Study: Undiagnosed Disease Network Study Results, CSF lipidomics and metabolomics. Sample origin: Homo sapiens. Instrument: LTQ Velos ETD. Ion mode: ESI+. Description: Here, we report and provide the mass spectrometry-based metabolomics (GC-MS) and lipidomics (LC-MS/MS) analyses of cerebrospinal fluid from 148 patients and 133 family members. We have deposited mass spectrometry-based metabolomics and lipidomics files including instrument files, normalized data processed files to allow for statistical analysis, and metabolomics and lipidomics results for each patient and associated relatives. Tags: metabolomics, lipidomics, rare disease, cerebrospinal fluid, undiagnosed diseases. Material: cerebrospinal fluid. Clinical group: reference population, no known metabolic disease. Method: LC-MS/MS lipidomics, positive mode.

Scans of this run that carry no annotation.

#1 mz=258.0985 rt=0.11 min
50-100%:
240.143; 241.124
10-50%:
60.922; 183.224; 186.061; 198.061; 198.981; 216.820; 222.069; 230.282; 250.202
0-10%:
59.958; 127.120; 148.170; 159.054; 160.006; 177.196; 195.172; 201.096; 205.181; 217.842; 227.190

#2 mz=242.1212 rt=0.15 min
50-100%:
182.044; 224.219
10-50%:
81.015; 156.897; 169.066; 170.148; 178.208; 183.138; 185.169; 196.137; 198.182; 199.106; 200.113; 200.949; 225.074
0-10%:
108.955; 141.162; 154.066; 156.053; 166.172; 209.158; 213.164

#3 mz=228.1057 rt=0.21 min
50-100%:
211.196
10-50%:
157.117; 165.018; 168.141; 170.080; 175.221; 192.065; 210.135
0-10%:
87.062; 104.024; 124.168; 125.090; 141.168; 142.997; 155.134; 163.016; 168.965; 188.175; 191.094

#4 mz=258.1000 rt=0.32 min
50-100%:
240.248; 241.147
10-50%:
199.970; 223.106; 230.110
0-10%:
75.919; 80.933; 96.111; 118.010; 124.892; 157.991; 162.121; 168.116; 182.052; 184.132; 186.200; 202.094; 214.190; 214.911; 226.053

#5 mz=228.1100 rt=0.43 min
50-100%:
193.205; 210.185; 211.236
10-50%:
113.033; 157.048; 170.091; 182.124; 186.127
0-10%:
57.013; 59.012; 83.097; 95.035; 129.144; 143.857; 156.034; 165.071; 166.168; 168.944; 171.154; 186.978; 192.194; 218.848

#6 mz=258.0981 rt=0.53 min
50-100%:
240.155; 241.192
10-50%:
81.033; 154.063; 186.103; 197.020; 198.046; 199.877; 217.148; 222.939; 230.774; 250.216
0-10%:
100.031; 151.187; 172.156; 184.102; 190.021; 198.970; 201.020; 221.861; 234.012; 235.047

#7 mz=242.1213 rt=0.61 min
50-100%:
182.054; 200.165
10-50%:
80.981; 183.100; 188.096; 212.060; 224.183; 225.222
0-10%:
58.050; 112.040; 127.150; 140.051; 144.954; 153.970; 156.097; 156.908; 168.093; 181.103; 184.047; 189.162; 198.050; 201.104

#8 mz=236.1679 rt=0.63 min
50-100%:
104.024
10-50%:
171.148; 218.113
0-10%:
144.192; 159.109; 178.049; 180.222; 194.777

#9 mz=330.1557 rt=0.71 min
50-100%:
186.078; 245.021
10-50%:
207.262; 258.273; 269.895; 272.212; 286.152; 311.376; 312.290; 313.113
0-10%:
145.076; 187.111; 211.187; 248.972; 251.246; 255.220; 263.326; 267.227; 270.874; 273.053; 287.888; 289.089

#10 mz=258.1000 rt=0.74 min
50-100%:
240.081; 241.159
10-50%:
141.014; 197.940; 199.867; 202.193; 216.980; 220.238; 222.907; 225.228; 226.274; 228.114
0-10%:
125.150; 132.160; 166.195; 173.150; 184.201; 189.210; 213.110; 222.109; 228.899; 230.177

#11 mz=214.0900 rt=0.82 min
50-100%:
196.170; 197.234
10-50%:
71.042; 88.126; 98.047; 158.037; 168.151; 172.008; 178.993
0-10%:
80.960; 86.094; 101.077; 111.008; 123.997; 127.120; 128.094; 131.116; 144.014; 151.971; 153.040; 173.094; 186.115

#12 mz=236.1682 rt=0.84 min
50-100%:
104.042
10-50%:
171.120; 218.124
0-10%:
137.089; 150.178; 177.092; 178.122; 179.102; 196.033; 201.170; 208.257

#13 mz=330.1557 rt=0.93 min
50-100%:
186.079; 244.985; 312.347
10-50%:
72.970; 129.008; 145.136; 164.852; 187.178; 207.066; 211.089; 227.799; 238.293; 245.939; 254.059; 256.305; 257.998; 272.178; 273.021; 286.127; 287.099; 288.689; 313.193

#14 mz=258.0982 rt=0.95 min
50-100%:
240.126; 241.110
10-50%:
172.969; 186.004; 198.977; 199.907; 201.103; 216.052; 216.997
0-10%:
81.053; 109.067; 117.125; 145.134; 168.169; 169.201; 184.134; 185.069; 197.981; 214.080; 222.071; 223.193; 243.249

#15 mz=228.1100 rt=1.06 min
50-100%:
193.240; 210.233; 211.252
10-50%:
112.929; 125.040; 150.108; 164.846; 168.059; 170.168; 182.111; 186.147; 186.968
0-10%:
88.009; 126.022; 144.041; 155.128; 184.047; 200.254; 203.002

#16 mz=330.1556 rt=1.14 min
50-100%:
186.057; 272.089; 312.119; 312.987
10-50%:
153.133; 207.200; 210.982; 224.237; 244.985; 249.048; 252.125; 253.132; 258.078; 268.942; 270.011; 270.900; 273.034; 285.105; 288.095; 289.018; 294.883
0-10%:
321.185

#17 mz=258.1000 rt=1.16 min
50-100%:
240.212; 241.228
10-50%:
116.122; 144.991; 186.080; 199.021; 200.091; 219.275
0-10%:
86.066; 150.198; 156.931; 190.123; 196.096; 198.220; 213.156; 215.198; 218.181; 220.146; 222.054; 229.000; 234.791; 255.087

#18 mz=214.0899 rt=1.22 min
50-100%:
158.126; 173.063; 196.043; 197.208
10-50%:
88.106; 99.002; 116.115; 155.129; 168.078; 170.201; 170.918; 172.203; 177.038; 178.132; 179.202; 206.048
0-10%:
115.075; 140.014; 153.851; 161.203; 186.122

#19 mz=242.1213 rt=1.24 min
50-100%:
81.018; 182.050; 183.168; 224.238
10-50%:
121.064; 168.088; 169.975; 188.170; 197.976; 200.026; 200.973; 205.077; 206.143; 207.100; 225.180
0-10%:
136.051; 167.130; 211.913

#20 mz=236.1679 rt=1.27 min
50-100%:
104.070
10-50%:
171.177; 218.073
0-10%:
159.084; 162.194; 178.129; 200.085; 206.055; 219.016

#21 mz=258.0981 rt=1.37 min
50-100%:
81.110; 200.813; 216.962; 240.183
10-50%:
161.976; 173.159; 174.064; 186.110; 198.075; 198.887; 200.001; 212.250; 213.210; 214.210; 217.749; 221.971; 235.089
0-10%:
97.019; 168.097; 187.102

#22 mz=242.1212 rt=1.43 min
50-100%:
182.074; 224.198; 225.114
10-50%:
140.121; 157.104; 170.181; 178.959; 183.127; 196.145; 196.940; 197.958; 198.796; 199.808; 201.060; 206.199; 214.183; 222.111; 225.959
0-10%:
83.040; 127.109; 184.101; 203.105

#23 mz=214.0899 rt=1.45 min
50-100%:
172.125; 172.921; 192.083; 197.082
10-50%:
81.085; 140.012; 154.192; 154.949; 156.164; 157.998; 168.097; 169.992; 181.229
0-10%:
178.038

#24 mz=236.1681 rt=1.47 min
50-100%:
104.028
10-50%:
171.185; 218.184
0-10%:
55.984; 104.943; 146.010; 159.081; 160.068; 191.950; 208.135; 213.078; 219.151

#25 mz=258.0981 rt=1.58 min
50-100%:
240.151; 241.169
10-50%:
90.084; 110.093; 123.047; 158.101; 169.969; 186.169; 197.931; 199.091; 214.178; 216.987; 222.159; 223.280; 229.956
0-10%:
57.000; 173.054; 177.922; 184.144; 201.210; 212.017; 216.132

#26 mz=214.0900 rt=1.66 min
50-100%:
195.977; 197.085
10-50%:
82.981; 95.016; 152.954; 158.063; 172.090; 172.985
0-10%:
57.962; 81.062; 107.012; 115.101; 124.062; 131.156; 140.992; 142.098; 150.156; 168.158

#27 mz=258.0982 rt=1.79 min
50-100%:
198.046; 198.951; 240.112; 241.110
10-50%:
172.087; 184.100; 200.020; 216.118; 217.055; 220.033; 239.098
0-10%:
66.966; 80.980; 85.074; 108.002; 133.054; 157.918; 186.209; 190.945; 212.119; 222.168; 230.186

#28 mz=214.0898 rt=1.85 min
50-100%:
197.161
10-50%:
88.101; 123.106; 124.037; 135.085; 142.043; 155.069; 158.084; 168.163; 169.221; 170.125; 173.088; 196.060
0-10%:
75.969; 101.136; 114.026; 121.106; 128.139; 140.100; 156.138; 179.096

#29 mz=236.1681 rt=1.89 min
50-100%:
104.056
10-50%:
171.185; 218.163
0-10%:
145.087; 159.066; 195.999; 208.131; 219.103

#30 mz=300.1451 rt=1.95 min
50-100%:
282.164; 283.150
10-50%:
165.109; 170.878; 204.973; 214.875; 239.032; 240.089; 241.023; 241.999; 254.190; 256.926; 261.922; 264.253; 281.262
0-10%:
168.195; 188.984; 199.202; 211.090; 215.998; 255.165; 274.015

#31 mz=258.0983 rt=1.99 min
50-100%:
240.113; 241.168
10-50%:
160.159; 181.176; 199.008; 202.094; 213.181; 214.081; 216.978; 230.162
0-10%:
125.085; 142.044; 146.036; 156.091; 157.030; 178.232; 183.022; 186.219; 200.137; 223.180; 226.270

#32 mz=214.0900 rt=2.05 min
50-100%:
155.187; 196.103
10-50%:
98.019; 128.080; 156.187; 158.145; 168.190; 170.004; 172.128; 173.013
0-10%:
88.125; 129.110; 138.908; 174.040; 185.195

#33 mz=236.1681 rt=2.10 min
50-100%:
104.076
10-50%:
171.129; 218.151
0-10%:
109.130; 159.072; 178.156; 191.939; 194.874; 207.992; 216.780; 219.159; 224.124

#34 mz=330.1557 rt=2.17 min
50-100%:
312.063; 313.225
10-50%:
186.141; 211.091; 270.104; 270.890; 272.238
0-10%:
145.081; 188.227; 203.077; 244.167; 255.022; 256.315; 258.107; 268.309; 284.257; 286.107; 286.973; 289.005; 295.133; 299.945; 302.085

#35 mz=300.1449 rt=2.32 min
50-100%:
283.164
10-50%:
202.138; 268.172; 272.162; 282.148
0-10%:
114.043; 160.066; 168.200; 184.238; 187.137; 212.222; 236.132; 240.214; 242.152; 250.049; 254.169; 257.183; 258.163; 259.230; 260.181; 265.213; 281.281

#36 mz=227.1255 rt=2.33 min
50-100%:
114.066
10-50%:
227.127
0-10%:
97.101; 125.096; 127.016; 130.051; 153.086; 167.044; 167.080; 168.065; 171.102; 182.082; 194.093; 195.096; 209.130; 210.039; 210.077; 210.186

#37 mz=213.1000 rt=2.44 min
50-100%:
153.010
10-50%:
83.118; 101.112; 113.001; 170.156; 181.148; 195.174; 196.053
0-10%:
86.064; 110.122; 136.021; 137.108; 138.039; 149.146; 152.071; 154.878; 157.053; 166.159; 167.032; 169.189; 183.088; 194.224

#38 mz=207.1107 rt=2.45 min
50-100%:
143.083; 175.108; 189.118
10-50%:
121.088; 123.084; 135.067; 147.182; 151.103; 161.125; 171.149; 190.224
0-10%:
86.117; 102.061; 111.140; 124.163; 125.065; 150.183; 165.086; 175.895; 200.005

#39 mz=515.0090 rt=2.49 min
50-100%:
186.996; 268.999
10-50%:
104.992

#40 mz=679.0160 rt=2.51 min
50-100%:
268.999
10-50%:
104.992; 186.996
0-10%:
351.002

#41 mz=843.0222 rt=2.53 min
50-100%:
678.936
10-50%:
514.958; 761.011
0-10%:
433.015; 596.985; 760.186

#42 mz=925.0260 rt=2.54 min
50-100%:
760.981; 842.960
10-50%:
597.007
0-10%:
514.992; 679.014; 759.568; 841.539

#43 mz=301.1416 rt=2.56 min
50-100%:
301.146
0-10%:
137.038; 158.031; 166.084; 174.149; 196.131; 218.989; 219.097; 241.080; 241.115; 245.079; 255.113; 259.109; 265.112; 283.108

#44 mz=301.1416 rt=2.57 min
50-100%:
301.146
10-50%:
219.038
0-10%:
137.121; 158.031; 166.016; 169.146; 196.197; 198.097; 199.072; 213.047; 217.097; 226.190; 240.017; 241.024; 242.107; 245.066; 258.209; 259.200; 268.045; 269.199; 283.210; 284.176

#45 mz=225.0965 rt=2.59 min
50-100%:
165.082
10-50%:
83.117; 166.025; 207.102
0-10%:
71.064; 81.111; 109.146; 120.991; 135.134; 139.019; 143.066; 150.076; 153.091; 155.063; 169.163; 179.183; 182.209; 189.238; 193.103; 197.031; 206.158; 208.124

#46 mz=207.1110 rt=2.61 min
50-100%:
189.084
10-50%:
103.075; 125.079; 131.166; 143.139; 149.013; 188.220
0-10%:
57.087; 109.105; 132.026; 161.194; 164.151

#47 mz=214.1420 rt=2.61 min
50-100%:
153.113; 196.090
10-50%:
156.204; 170.077; 186.194; 195.228

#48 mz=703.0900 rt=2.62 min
50-100%:
350.922; 382.940; 538.856; 620.866
0-10%:
374.986; 456.868; 537.508; 619.381; 662.101; 671.013

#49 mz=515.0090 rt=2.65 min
50-100%:
186.996
10-50%:
104.992; 268.999

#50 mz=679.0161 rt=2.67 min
50-100%:
268.999
10-50%:
104.992; 186.996
0-10%:
351.002

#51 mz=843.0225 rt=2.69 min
50-100%:
678.929
10-50%:
514.933; 760.936
0-10%:
433.009; 596.924; 677.257

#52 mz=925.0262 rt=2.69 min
50-100%:
761.061; 842.985
10-50%:
597.008
0-10%:
433.088; 515.014; 678.383; 679.068; 758.830; 760.090; 841.333

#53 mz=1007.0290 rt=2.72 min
50-100%:
843.052
10-50%:
842.122; 925.007
0-10%:
515.016; 678.977; 761.004

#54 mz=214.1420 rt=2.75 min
50-100%:
150.113
10-50%:
129.955; 132.061; 170.154; 181.092; 196.197
0-10%:
110.991; 143.119; 144.089; 149.136; 182.197; 195.179

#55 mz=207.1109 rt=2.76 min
50-100%:
189.148
10-50%:
121.112; 131.177; 133.040; 139.092; 142.895; 149.116; 161.128; 163.209; 179.159; 207.110
0-10%:
113.101; 115.126; 135.090; 147.195; 162.100; 165.172; 175.154; 197.829

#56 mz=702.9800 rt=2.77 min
50-100%:
128.954; 292.960; 350.983
10-50%:
383.009
0-10%:
374.964; 456.968

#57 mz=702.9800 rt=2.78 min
50-100%:
538.882; 620.884
10-50%:
350.903; 382.920
0-10%:
374.896; 456.977; 537.816; 619.575; 662.167

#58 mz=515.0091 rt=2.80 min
50-100%:
186.996
10-50%:
104.992; 268.999
0-10%:
351.249

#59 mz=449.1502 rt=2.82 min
50-100%:
337.025; 393.087
10-50%:
449.149
0-10%:
163.016; 260.993

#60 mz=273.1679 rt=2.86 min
50-100%:
273.168
10-50%:
133.083
0-10%:
114.067; 133.108
